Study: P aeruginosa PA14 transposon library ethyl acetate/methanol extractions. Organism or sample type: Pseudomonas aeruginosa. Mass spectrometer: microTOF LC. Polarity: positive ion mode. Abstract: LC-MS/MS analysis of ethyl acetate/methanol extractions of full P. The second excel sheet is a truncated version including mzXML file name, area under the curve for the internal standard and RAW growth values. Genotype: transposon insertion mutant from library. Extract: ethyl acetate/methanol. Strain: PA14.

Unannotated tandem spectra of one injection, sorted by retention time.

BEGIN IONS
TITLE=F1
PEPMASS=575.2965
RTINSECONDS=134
428.2137 100
245.1291 75
331.1590 66
217.1345 64
211.1415 63
314.1624 38
429.2161 35
363.1722 34
120.0822 33
226.1243 29
213.1216 26
223.1516 24
216.0981 20
227.1232 20
155.0900 19
86.0988 19
218.1362 18
229.1618 18
END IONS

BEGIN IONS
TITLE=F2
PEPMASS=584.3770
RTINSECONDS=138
357.2135 100
226.1188 42
243.1346 21
229.1510 20
257.1112 17
260.1666 17
227.1091 14
129.1055 12
217.1113 11
339.2005 11
169.1327 11
268.1636 10
115.0835 10
340.1866 9
344.1852 9
198.1232 8
358.2188 8
456.2735 8
END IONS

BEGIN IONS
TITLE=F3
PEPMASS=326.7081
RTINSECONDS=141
169.1340 100
244.1308 92
147.0785 49
86.0980 47
70.0671 45
185.1653 42
130.0497 40
227.1072 37
213.1574 32
84.0469 17
183.1463 17
72.0824 15
197.1282 13
211.1468 13
245.1379 12
198.1271 12
186.1631 11
170.1346 11
END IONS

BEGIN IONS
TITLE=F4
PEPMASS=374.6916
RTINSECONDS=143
244.1679 100
167.0820 98
185.0930 76
226.1498 39
217.1317 38
147.1138 33
120.0820 24
195.1111 21
246.1314 21
323.1565 19
218.1362 18
227.1530 18
140.0751 17
245.1541 17
233.0975 17
361.1784 17
355.2070 16
85.0846 15
END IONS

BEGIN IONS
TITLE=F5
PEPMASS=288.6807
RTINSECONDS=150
110.0731 100
223.1572 73
178.1341 68
116.0699 35
224.1553 35
251.1495 21
70.0636 20
252.1555 11
207.1248 10
233.1342 9
179.1382 9
94.0454 9
138.0657 9
93.0529 8
170.0958 8
268.1325 7
181.1109 7
230.1111 7
END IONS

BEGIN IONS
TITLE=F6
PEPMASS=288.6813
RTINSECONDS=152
110.0732 100
223.1551 54
178.1346 44
251.1476 30
116.0727 12
70.0663 11
111.0766 10
206.1301 9
161.1089 8
83.0608 8
95.0602 7
224.1623 7
179.1390 7
138.0717 6
86.0954 5
261.1232 5
136.0888 4
141.0990 4
END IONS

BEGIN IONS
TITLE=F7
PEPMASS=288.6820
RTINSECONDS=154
110.0722 100
223.1570 52
178.1349 45
251.1484 25
116.0727 18
179.1390 9
70.0664 8
252.1463 6
111.0751 6
95.0618 6
206.1324 5
224.1622 5
183.1474 5
93.0467 5
83.0623 4
86.0967 4
234.1218 3
190.1280 3
END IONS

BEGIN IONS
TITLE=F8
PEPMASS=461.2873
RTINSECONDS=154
263.1402 100
360.1925 51
169.1323 28
197.1305 17
264.1369 17
361.2086 14
70.0671 11
164.0325 10
251.1441 9
178.1284 9
362.2092 8
364.2217 8
203.1109 7
232.0976 7
280.0885 7
126.0477 7
181.1345 7
245.1227 7
END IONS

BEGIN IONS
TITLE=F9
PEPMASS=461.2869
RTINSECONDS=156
263.1396 100
360.1912 81
169.1375 31
264.1407 27
197.1280 26
110.0726 22
217.1301 21
167.1140 21
98.0618 18
126.0548 17
361.2019 17
251.1415 15
256.0902 13
266.1217 11
72.0838 10
364.2242 10
120.0803 10
302.1732 10
END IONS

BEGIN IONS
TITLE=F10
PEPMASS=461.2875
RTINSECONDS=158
360.1942 100
263.1390 49
197.1293 36
169.1371 25
361.1931 20
264.1453 18
223.1542 14
205.1007 13
167.1108 11
251.1450 9
364.2205 8
266.1528 8
343.1064 8
382.8132 8
214.1255 7
396.0962 7
425.4558 7
213.1566 7
END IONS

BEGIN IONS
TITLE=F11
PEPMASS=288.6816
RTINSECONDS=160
110.0731 100
178.1328 89
223.1575 83
251.1442 31
252.1577 15
71.0700 15
111.0722 15
116.0725 13
224.1555 13
122.0720 10
93.0437 10
126.0546 10
152.0862 9
260.0424 9
171.1529 9
190.1305 9
253.1607 9
158.0869 9
END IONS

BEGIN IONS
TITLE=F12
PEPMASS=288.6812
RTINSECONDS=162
110.0732 100
223.1594 60
178.1346 40
86.0987 16
201.0891 14
251.1490 13
116.0701 12
134.0109 11
262.9386 10
190.1304 10
286.1798 10
117.0610 9
229.1447 9
193.1304 9
70.0634 8
179.1364 8
138.0781 8
247.1521 8
END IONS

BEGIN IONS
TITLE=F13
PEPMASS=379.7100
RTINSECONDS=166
217.1333 100
120.0784 43
245.1301 42
72.0838 40
183.1412 35
199.1130 34
229.1201 21
218.1362 21
374.1577 19
227.1023 19
268.1632 19
169.1260 18
156.1405 17
70.0659 17
143.1196 14
171.1097 14
273.1445 12
344.1862 12
END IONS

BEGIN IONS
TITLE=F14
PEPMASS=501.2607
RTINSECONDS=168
230.1132 100
229.0971 27
213.0872 25
337.2244 22
155.0838 21
183.1497 20
231.1173 20
70.0645 15
136.0750 13
252.1336 13
233.1315 12
365.2195 10
245.1237 9
234.1338 8
120.0832 8
217.1335 8
261.1266 8
184.1452 8
END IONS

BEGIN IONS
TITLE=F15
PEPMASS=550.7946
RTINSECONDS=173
230.1146 100
337.2260 44
155.0807 40
183.1467 36
217.1332 35
211.1437 20
136.0811 15
240.1747 14
245.1277 14
252.1333 14
263.1410 12
338.2249 12
156.0853 11
388.1946 10
484.2890 10
235.1440 9
213.0936 8
365.2087 8
END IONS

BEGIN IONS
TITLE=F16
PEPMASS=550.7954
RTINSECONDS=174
230.1144 100
155.0824 47
337.2226 42
365.2192 37
217.1333 34
235.1480 31
136.0778 27
229.1522 25
183.1457 22
213.0857 17
245.1304 17
211.1472 17
338.2303 14
240.1888 10
231.1192 10
252.1373 10
548.3030 10
70.0676 9
END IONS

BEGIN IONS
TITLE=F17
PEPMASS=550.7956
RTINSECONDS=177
230.1146 100
183.1479 59
229.1596 38
337.2216 36
211.1470 28
365.2199 24
218.1444 18
263.1386 16
213.0861 15
245.1301 14
246.1312 13
235.1407 12
399.1934 12
217.1356 11
324.2297 10
197.1283 10
208.0597 10
501.7815 10
END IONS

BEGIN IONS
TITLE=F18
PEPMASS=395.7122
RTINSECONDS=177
136.0745 100
229.1495 64
318.1446 44
217.1340 35
233.1233 28
345.6730 25
234.1311 24
155.0776 24
245.1310 21
347.1559 16
393.2088 16
267.1102 15
70.0635 15
223.1445 15
307.0007 15
120.0802 14
327.1676 14
252.1374 14
END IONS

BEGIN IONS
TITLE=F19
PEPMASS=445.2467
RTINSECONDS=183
229.1539 100
136.0759 86
217.1322 56
235.1434 43
286.1686 38
302.1544 24
287.1840 23
245.1248 21
120.0836 20
127.0910 17
233.1215 16
353.3235 16
260.1753 16
261.0510 15
156.0899 15
383.2178 15
155.0852 15
115.0904 14
END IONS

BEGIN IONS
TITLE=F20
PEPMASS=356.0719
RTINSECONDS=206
273.0581 100
207.0549 67
179.0624 49
253.0443 28
225.0670 26
291.0652 25
237.0346 22
274.0595 22
244.0352 21
255.0463 17
219.0294 11
213.0723 11
181.0764 9
171.0429 9
157.0145 9
180.0584 9
226.0672 9
235.0972 8
END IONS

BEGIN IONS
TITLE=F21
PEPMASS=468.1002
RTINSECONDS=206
247.0484 100
253.0430 26
225.0674 25
207.0567 24
273.0540 18
179.0618 14
244.1681 14
237.0323 12
255.0440 10
265.0510 9
219.0214 9
213.1639 7
337.2392 7
208.0556 7
182.0959 7
181.0649 6
180.0545 6
173.1346 6
END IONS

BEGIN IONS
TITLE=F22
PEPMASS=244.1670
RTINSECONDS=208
244.1686 100
159.0653 54
184.0787 15
172.0751 12
186.0872 9
185.0779 9
158.0546 7
198.0867 7
173.0803 6
188.0704 6
160.0723 6
242.1530 6
170.0620 6
174.0568 6
214.0784 6
130.0647 5
195.0661 5
162.0582 5
END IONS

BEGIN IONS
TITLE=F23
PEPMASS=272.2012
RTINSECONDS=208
272.1988 100
159.0676 53
270.1843 29
184.0759 21
172.0785 18
160.0701 12
175.0645 8
188.0704 6
143.0968 5
146.0627 5
229.1637 5
185.0826 5
191.0894 4
237.0167 4
189.0331 3
198.0956 3
199.1062 3
225.8947 3
END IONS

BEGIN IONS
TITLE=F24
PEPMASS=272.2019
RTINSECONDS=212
272.2033 100
159.0676 71
184.0766 43
270.1880 42
172.0779 41
185.0818 17
173.0862 15
168.0818 9
175.0587 9
92.0656 8
119.0767 8
198.0939 8
224.0504 8
160.0731 7
179.0559 7
182.0191 7
152.9524 6
186.0981 6
END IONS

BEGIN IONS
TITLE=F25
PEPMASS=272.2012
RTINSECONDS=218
272.2014 100
270.1873 36
159.0685 30
184.0743 21
185.0821 16
172.0753 12
186.0854 11
160.0701 8
199.0888 6
168.0813 4
198.1011 4
143.0925 3
235.1170 3
253.1503 2
145.0478 2
163.1760 2
173.0805 2
187.0841 2
END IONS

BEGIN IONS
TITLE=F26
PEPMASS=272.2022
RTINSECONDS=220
272.2024 100
270.1860 38
159.0699 32
185.0777 18
172.0740 18
184.0748 16
186.0891 8
160.0702 7
173.0815 4
198.0932 3
178.9276 3
209.9948 3
188.0674 3
168.0775 3
156.0896 2
199.1019 2
99.9515 2
169.0828 2
END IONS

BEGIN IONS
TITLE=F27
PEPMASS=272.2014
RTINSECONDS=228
272.2012 100
159.0692 35
270.1856 30
185.0857 17
172.0754 17
184.0762 15
186.0937 8
160.0758 7
198.0904 6
173.0810 6
161.0742 4
199.0931 3
212.1003 3
168.0876 3
146.0581 2
147.0718 2
187.0843 2
238.1471 2
END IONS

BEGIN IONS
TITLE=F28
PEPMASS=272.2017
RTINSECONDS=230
272.2018 100
270.1850 61
159.0681 44
172.0774 30
184.0770 27
185.0850 19
186.0920 13
160.0716 8
173.0822 7
168.0781 5
198.0920 5
158.0649 4
174.0869 3
199.1047 3
169.0828 3
232.9330 2
176.0574 2
188.0707 2
END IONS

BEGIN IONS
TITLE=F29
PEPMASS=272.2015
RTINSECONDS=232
272.2011 100
270.1848 36
159.0692 32
172.0757 18
184.0759 16
185.0806 13
186.0852 5
173.0829 3
160.0710 3
175.0577 3
199.1022 3
198.0828 2
147.0728 2
189.0774 2
82.0723 2
144.0441 2
188.0683 2
185.8542 2
END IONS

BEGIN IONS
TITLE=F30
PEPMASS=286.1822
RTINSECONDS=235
286.1843 100
175.0645 92
184.0766 59
172.0753 52
198.0922 50
147.0681 45
159.0734 42
174.0525 42
160.0726 36
183.0609 36
162.0545 34
271.9133 33
186.0842 30
200.0656 28
199.0985 28
268.1739 26
154.0699 25
255.1525 25
END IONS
